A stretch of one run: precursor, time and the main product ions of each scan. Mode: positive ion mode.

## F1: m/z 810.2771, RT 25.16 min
- tall, >30%: 184.1240
- medium, 5-30%: 186.0160; 184.9790
- short, <5%: 125.1261

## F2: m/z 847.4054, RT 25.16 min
- tall, >30%: 664.3790; 184.1390
- medium, 5-30%: 788.5911; 664.8041; 162.9250; 86.0721
- short, <5%: 789.1031; 787.4640; 663.3210; 624.5390; 607.1370; 581.3390; 532.2020; 529.7430; 529.2230; 523.2411; 512.4590; 277.9250; 265.0070; 221.0420; 185.1080; 124.9360; 104.1140; 87.9730

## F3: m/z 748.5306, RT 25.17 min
- tall, >30%: 288.3200; 287.3510
- medium, 5-30%: 624.5751; 185.0831; 184.1190; 146.9691
- short, <5%: 602.6430; 186.1071

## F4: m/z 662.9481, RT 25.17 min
- tall, >30%: 540.9490; 513.7100; 498.8300; 471.7260; 283.1761; 133.0510; 89.0401
- medium, 5-30%: 627.9280; 623.1470; 622.8181; 539.8340; 528.0230; 514.2460; 512.8101; 499.4160; 485.8221; 457.0370; 456.7230; 456.4000; 443.8491; 415.0120; 414.0540; 413.1400; 402.6550; 401.7501; 299.1020; 221.0731; 177.2190

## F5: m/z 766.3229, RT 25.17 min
- tall, >30%: 625.5690; 339.2440; 184.1100
- medium, 5-30%: 289.2950; 288.2780; 94.9911; 86.0191
- short, <5%: 749.3730; 625.1591; 393.3730; 287.2721; 265.1390; 247.2711; 203.1220; 145.1130; 135.0631; 133.1261; 131.0570; 125.0380; 121.1101; 119.1060; 109.1180; 105.0990; 93.0391; 91.0930; 83.1020; 81.0051; 79.0700

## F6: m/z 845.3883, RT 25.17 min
- tall, >30%: 184.0661
- medium, 5-30%: 662.4470; 504.5550; 265.1041; 264.2440; 185.0730; 104.0771; 86.0500
- short, <5%: 809.3890; 715.2391; 503.6130; 455.1100; 419.2580; 290.0440; 282.0620; 276.0490; 86.9820; 83.0920

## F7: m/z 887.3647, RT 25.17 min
- tall, >30%: 244.0550; 183.9810; 102.1371
- medium, 5-30%: 831.6320; 799.8270; 756.1721; 722.2870; 629.7300; 594.7820; 564.9481; 511.1310; 504.3360; 503.5560; 498.0600; 478.3700; 445.4061; 311.1310; 287.9570; 267.2440; 261.8850; 251.9540; 221.1030; 194.9430; 185.0550; 162.8331; 146.9900; 137.0810; 86.0471

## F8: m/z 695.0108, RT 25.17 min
- tall, >30%: 552.9960; 510.9910
- medium, 5-30%: 649.4090; 635.0960; 634.7440; 585.2241; 584.8190; 558.0180; 553.4880; 532.6921; 525.8781; 484.0270; 473.7541; 472.8820; 468.8201; 441.8501; 426.9710; 400.2670; 384.6660; 356.8591; 269.0450
- short, <5%: 583.9220; 544.0911; 514.9910; 483.1180; 482.7380; 469.3130; 440.7020

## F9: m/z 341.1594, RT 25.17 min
- tall, >30%: 99.0171; 90.9570; 73.0171
- medium, 5-30%: 325.0310; 95.1220; 81.0040; 71.0590; 56.9180; 54.9250
- short, <5%: 323.1140; 299.0990; 297.1111; 269.1550; 167.0640; 138.9910; 110.9960; 100.1220; 97.0881; 93.0920; 82.9940; 74.9471; 69.0850

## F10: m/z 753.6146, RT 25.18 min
- tall, >30%: 185.8230; 184.8010; 184.0700
- medium, 5-30%: 87.9930
- short, <5%: 86.8690

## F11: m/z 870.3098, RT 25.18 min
- tall, >30%: 687.4420; 184.1001
- medium, 5-30%: 824.4410; 786.0740; 628.7390; 602.7230; 552.6460; 543.8920; 511.3890; 507.4150; 506.1500; 497.2370; 472.2350; 464.2010; 381.0221; 374.7850; 300.9950; 283.9220; 232.9920; 175.1410; 105.0351; 86.0231
- short, <5%: 811.3280; 687.9530; 303.7400; 281.2440; 237.0570; 182.0770

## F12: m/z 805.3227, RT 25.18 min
- tall, >30%: 621.5700; 314.3500; 184.0361
- medium, 5-30%: 745.4800; 599.5281; 490.9691; 441.1941; 440.8480; 146.9670; 86.1070
- short, <5%: 489.2021; 313.3780; 186.0611; 185.0081

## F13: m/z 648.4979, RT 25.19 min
- tall, >30%: 592.4421; 536.3541; 435.4780; 379.3130; 323.2201; 195.1440
- medium, 5-30%: 536.7930; 535.2480; 463.2691; 283.2951; 184.0560
- short, <5%: 591.4930; 519.3810; 498.4100; 483.3900; 480.4151; 463.7170; 423.9980; 407.1870; 267.2510; 266.9400

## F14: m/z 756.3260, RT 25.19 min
- tall, >30%: 186.0361; 185.0470; 184.0430
- medium, 5-30%: 187.0220; 86.0530
- short, <5%: 315.3391; 314.2621; 87.0840

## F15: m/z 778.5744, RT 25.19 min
- tall, >30%: 719.5671; 595.5471; 594.5900; 593.6121; 573.6400; 184.1261; 147.0410; 86.0850
- medium, 5-30%: 718.5610; 572.6401; 571.4551; 148.9070; 147.9601; 87.0910
- short, <5%: 720.1370; 637.3590; 596.1520; 592.5411; 574.5110; 571.8670; 487.3481; 476.2130; 272.1860; 142.0860; 124.8511; 95.0251; 84.0830; 81.0560

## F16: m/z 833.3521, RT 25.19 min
- tall, >30%: 184.0750
- medium, 5-30%: 774.5860; 650.5940; 185.0621; 146.9430; 86.0790
- short, <5%: 649.5760; 628.6400; 355.0500; 298.9970; 124.9381

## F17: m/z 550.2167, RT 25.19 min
- tall, >30%: 469.0150; 426.7410; 385.1871; 384.7450; 372.0000; 356.7470; 356.0651; 300.9880; 240.8760; 240.1240; 239.0890; 226.0010; 225.0781; 223.0890; 222.1491; 221.1780; 85.9751
- medium, 5-30%: 535.2180; 494.2200; 358.0990; 300.0870; 298.9490; 298.1380; 296.9871; 242.0690; 228.1951; 226.9401; 149.0070

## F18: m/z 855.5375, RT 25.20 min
- tall, >30%: 538.2990; 511.4351; 482.2670; 464.3350; 286.0140; 282.0100; 242.0520
- medium, 5-30%: 809.5601; 572.7070; 570.5801; 567.3680; 536.1740; 508.3170; 482.6770; 479.1640; 452.3900; 405.2480; 313.8220; 284.0691; 272.1440; 269.0480; 259.9530; 184.0791; 125.0220; 104.0620; 86.1011
- short, <5%: 520.2560; 268.1270

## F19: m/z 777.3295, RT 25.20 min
- tall, >30%: 718.5690; 594.5380; 572.6100; 146.9100
- medium, 5-30%: 717.5610; 593.5710; 592.6130; 571.6300; 184.1490; 148.9311; 147.9670; 86.0561
- short, <5%: 570.6740; 476.2020; 475.0540; 185.0361; 94.9841; 87.0030; 81.0150; 71.0480

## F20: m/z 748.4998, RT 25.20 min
- tall, >30%: 288.2740; 287.2890; 184.0410
- medium, 5-30%: 624.4780; 286.2671; 185.1060; 146.9570
- short, <5%: 602.5980; 186.0870

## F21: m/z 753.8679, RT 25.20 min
- tall, >30%: 482.3680; 184.0660; 88.9170
- medium, 5-30%: 570.5680; 511.4320; 464.3650; 128.0700; 106.9690; 105.9210; 86.9200; 85.9420
- short, <5%: 529.4321; 452.3330; 299.1860; 186.0580; 124.9940; 101.9700; 91.9340

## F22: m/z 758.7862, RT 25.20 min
- tall, >30%: 183.9620
- short, <5%: 496.4040; 185.9000

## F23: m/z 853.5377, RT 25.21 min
- tall, >30%: 570.8691; 570.5190; 284.0180; 267.9670
- medium, 5-30%: 563.8540; 518.1940; 511.4940; 511.1830; 492.2211; 476.2380; 432.9940; 321.9471; 293.8830; 184.1670; 97.0040; 86.0781
- short, <5%: 758.3350; 601.6680; 571.3160; 539.0920; 528.4520; 508.3190; 493.5390; 366.3910; 341.1590; 269.1130; 262.9930; 228.0230

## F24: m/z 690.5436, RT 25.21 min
- tall, >30%: 185.0580; 184.0430
- medium, 5-30%: 186.1250; 85.9850

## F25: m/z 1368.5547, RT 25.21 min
- tall, >30%: 675.9250; 648.9380; 616.8541; 589.7470
- medium, 5-30%: 799.9700; 754.9651; 744.3481; 689.9520; 675.0150; 647.8890; 631.9681; 631.0150; 621.9431; 620.8730; 615.8250; 607.9091; 588.9100; 575.8920; 574.8690; 547.7890; 546.9011; 532.9391; 532.6050; 531.1120; 521.7390; 490.7231; 462.7530; 462.3540

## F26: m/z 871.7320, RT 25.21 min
- tall, >30%: 183.9211
- medium, 5-30%: 754.8130; 754.4820; 690.3101; 688.3330; 615.8550; 590.6010; 582.4350; 516.3260; 512.4320; 511.2180; 505.7850; 498.3630; 497.0530; 464.0580; 333.0960; 300.9750; 284.1160; 275.7770; 269.0640; 264.9611; 252.2620; 124.9350
- short, <5%: 490.2120; 308.0150; 198.2040

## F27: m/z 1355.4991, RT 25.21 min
- tall, >30%: 786.1530; 726.8440; 698.8840; 676.0110; 616.9040; 615.0511; 589.6271; 588.7891; 574.7890; 571.6800; 561.0491; 547.9681; 543.0510; 532.9170; 522.1401; 490.7580; 490.1530; 183.9390
- medium, 5-30%: 904.2940; 785.6470; 698.5700; 674.1541; 648.8010; 633.1680; 616.0131; 590.1431; 546.8500; 463.0990

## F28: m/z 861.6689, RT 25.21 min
- tall, >30%: 184.0630
- medium, 5-30%: 383.3480; 264.1790; 200.0980; 185.0261; 86.1151
- short, <5%: 634.5400; 585.9440; 538.7470; 524.4110; 520.6780; 515.5360; 504.1310; 488.9691; 478.2940; 477.2590; 396.8590; 372.8401; 322.1690; 290.1370; 288.2201; 262.2210; 237.0191; 226.0730; 169.8430; 151.9890; 100.1220; 87.0690

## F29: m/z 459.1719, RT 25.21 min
- tall, >30%: 383.3270; 299.8680; 239.9850; 239.1021; 226.0270; 225.0361; 222.0950; 221.0930; 166.9401; 159.0460; 148.9700
- medium, 5-30%: 370.1741; 369.0520; 347.2371; 314.1261; 299.2231; 298.8890; 296.0381; 295.1760; 281.3430; 246.1810; 226.9720; 193.1880; 168.1080; 149.8791; 109.1210; 72.9181; 56.9680

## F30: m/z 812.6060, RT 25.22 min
- tall, >30%: 184.0901
- medium, 5-30%: 186.0340; 185.0331
- short, <5%: 125.0191

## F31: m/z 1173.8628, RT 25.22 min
- tall, >30%: 511.3800; 464.2520; 184.0641; 86.0280
- medium, 5-30%: 936.5180; 601.4880; 531.4150; 529.3750; 528.3860; 512.4160; 497.1130; 485.3620; 484.2530; 483.1451; 479.2771; 478.4960; 465.2850; 452.1490; 419.1730; 365.9050; 363.9190; 197.9940; 185.0250; 162.9550; 125.0180; 109.0310
- short, <5%: 570.6530; 482.1620

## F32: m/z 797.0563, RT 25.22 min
- tall, >30%: 528.3870; 512.3470; 511.4160; 478.3671; 464.2790; 184.0730; 86.0901
- medium, 5-30%: 531.4951; 530.5650; 529.6840; 529.3510; 513.6570; 498.3011; 497.1120; 484.4650; 483.9750; 483.3761; 482.9420; 482.2281; 480.7971; 479.3980; 465.2431; 405.3560; 365.9740; 185.0650; 163.1010; 104.1440; 70.9530

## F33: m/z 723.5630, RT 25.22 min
- tall, >30%: 186.0560; 184.9860; 184.0491
- medium, 5-30%: 362.2330
- short, <5%: 705.3850; 666.1320; 651.2680; 599.9590; 540.4371; 361.1520; 360.2151; 146.8450; 85.0710

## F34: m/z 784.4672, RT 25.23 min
- tall, >30%: 601.5391; 528.4250; 496.3980; 478.3690; 97.9670; 95.8740
- medium, 5-30%: 546.4111; 522.3980; 469.2840; 313.3760; 185.9810; 143.8650; 104.8950; 96.8640
- short, <5%: 504.3380; 502.3280; 419.2640; 258.1010; 139.0030; 120.0820; 111.0660; 72.0460

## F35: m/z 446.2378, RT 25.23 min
- tall, >30%: 359.9660; 359.1270; 204.1411; 203.0760; 99.0620
- medium, 5-30%: 358.7540; 358.3120; 342.1790; 341.7810; 340.8470; 298.9531; 223.1940; 209.0950; 204.7860; 187.1731; 186.1080; 185.2260; 168.1020; 166.9821; 149.9820; 149.0631; 139.0010; 123.0640; 90.9761; 74.0010; 73.0040; 71.0900; 56.9611

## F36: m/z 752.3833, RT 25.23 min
- tall, >30%: 183.9590
- short, <5%: 482.4130

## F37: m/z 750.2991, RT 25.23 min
- tall, >30%: 184.0450
- medium, 5-30%: 290.3030; 289.3570; 184.9681
- short, <5%: 661.5220; 626.9230; 626.5030; 610.3640; 609.3630; 386.0730; 287.3230; 186.1651; 146.8110; 118.9490; 97.0141; 86.0510; 69.0641

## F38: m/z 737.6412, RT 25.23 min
- tall, >30%: 184.1121
- medium, 5-30%: 718.4330; 633.4630; 595.5190; 522.3600; 511.2840; 378.1051; 372.2050; 362.0311; 361.2510; 314.2510; 260.8430; 237.9430; 200.9960; 184.8841; 118.9200
- short, <5%: 596.4020; 376.9850; 363.2320; 186.2090; 185.8770; 185.1860; 180.8110; 164.9490; 160.1360; 154.8810; 78.9900; 67.0160

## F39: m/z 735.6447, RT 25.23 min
- tall, >30%: 184.0620
- medium, 5-30%: 186.0341; 185.0300; 86.0120
- short, <5%: 735.6431; 679.6321; 623.3250; 611.1880; 605.5110; 592.8830; 575.3170; 551.4080; 471.0250; 380.8201; 368.3430; 153.8351; 124.9550

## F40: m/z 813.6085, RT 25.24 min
- tall, >30%: 185.0470; 184.0070
- medium, 5-30%: 186.0630; 86.0591
- short, <5%: 187.0410; 125.0070; 87.0451

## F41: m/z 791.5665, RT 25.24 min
- tall, >30%: 732.4600; 184.0770; 162.8380; 86.0921
- medium, 5-30%: 570.5580; 185.1460
- short, <5%: 774.0131; 733.0811; 650.5170; 608.4950; 571.3100; 187.1021; 184.7981; 181.0940; 124.8410; 85.0531; 70.9780

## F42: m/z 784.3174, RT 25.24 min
- tall, >30%: 183.8950
- medium, 5-30%: 496.4020
- short, <5%: 601.5941; 528.3790; 478.3740

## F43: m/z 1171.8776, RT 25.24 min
- tall, >30%: 528.2750; 511.3970; 464.2981; 184.0031; 86.1080
- medium, 5-30%: 692.0840; 570.5100; 529.3500; 512.5690; 512.2061; 496.3151; 483.2010; 482.2070; 478.4490; 465.3051; 452.3031; 419.2710; 405.1700; 364.9311; 363.9460; 345.8870; 322.9091; 198.1010; 185.0260; 163.0140; 124.9911; 104.0791; 95.0610

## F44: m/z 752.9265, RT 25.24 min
- tall, >30%: 183.9760
- medium, 5-30%: 126.0350
- short, <5%: 569.5480; 510.4940; 482.4080

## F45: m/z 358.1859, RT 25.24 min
- tall, >30%: 100.0490; 98.9850
- medium, 5-30%: 270.1990; 226.1810; 81.0470; 54.9460
- short, <5%: 341.1880; 327.2110; 303.0091; 285.3161; 268.9900; 265.2270; 241.2490; 207.1371; 177.0651; 111.0930; 91.0711; 72.8880

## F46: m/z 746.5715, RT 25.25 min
- tall, >30%: 288.3321; 287.2730; 184.0320
- medium, 5-30%: 624.5900; 602.5440; 286.3290; 186.0491; 185.0630; 146.9021
- short, <5%: 86.0610

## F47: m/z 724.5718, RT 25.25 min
- tall, >30%: 388.4300; 363.4341; 337.3500; 269.7210; 264.1820; 262.2300; 183.8380; 146.8790; 101.9361
- medium, 5-30%: 709.6520; 689.8231; 583.9510; 583.4970; 471.7170; 471.2180; 337.6520; 337.0040; 306.3720; 285.0221; 277.1500; 237.2861; 220.0070; 219.1530; 185.9201; 184.1810; 123.1450; 101.0991; 81.0431

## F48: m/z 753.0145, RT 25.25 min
- tall, >30%: 183.8830
- medium, 5-30%: 125.8290
- short, <5%: 571.6090; 483.3451

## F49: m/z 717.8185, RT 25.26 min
- tall, >30%: 184.0600; 146.9301
- medium, 5-30%: 595.0510; 594.6210; 593.8760; 577.5790; 572.5190; 571.4340; 538.5380; 184.9830
- short, <5%: 618.8980; 593.4141; 592.4330; 572.2061; 570.4940; 147.9700; 133.0710; 124.9251; 85.9430; 70.9960

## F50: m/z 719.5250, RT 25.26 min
- tall, >30%: 184.0440
- medium, 5-30%: 595.5760; 594.4340; 578.5500; 573.5621; 539.6431; 185.9990; 184.9691; 149.0140; 146.9250
- short, <5%: 665.8040; 593.4131; 577.4921; 571.5330; 557.3531; 540.0230; 529.5350; 514.8190; 513.3350; 367.3101; 260.0600; 201.8920; 173.0230; 122.9740; 102.9150; 85.9861; 83.0090; 80.9691

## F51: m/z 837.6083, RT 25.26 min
- tall, >30%: 184.0170
- medium, 5-30%: 791.6100; 732.3630; 595.3790; 570.5051; 511.3600; 464.2581; 268.1281; 186.0780; 185.0000; 86.1090
- short, <5%: 548.2820; 539.3560; 523.5560; 521.2601; 518.2000; 493.3521; 492.1891; 489.1051; 474.0310; 452.5130; 412.2840; 267.7340; 125.0260; 103.9630

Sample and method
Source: Homo sapiens
Acquired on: Orbitrap Eclipse
Run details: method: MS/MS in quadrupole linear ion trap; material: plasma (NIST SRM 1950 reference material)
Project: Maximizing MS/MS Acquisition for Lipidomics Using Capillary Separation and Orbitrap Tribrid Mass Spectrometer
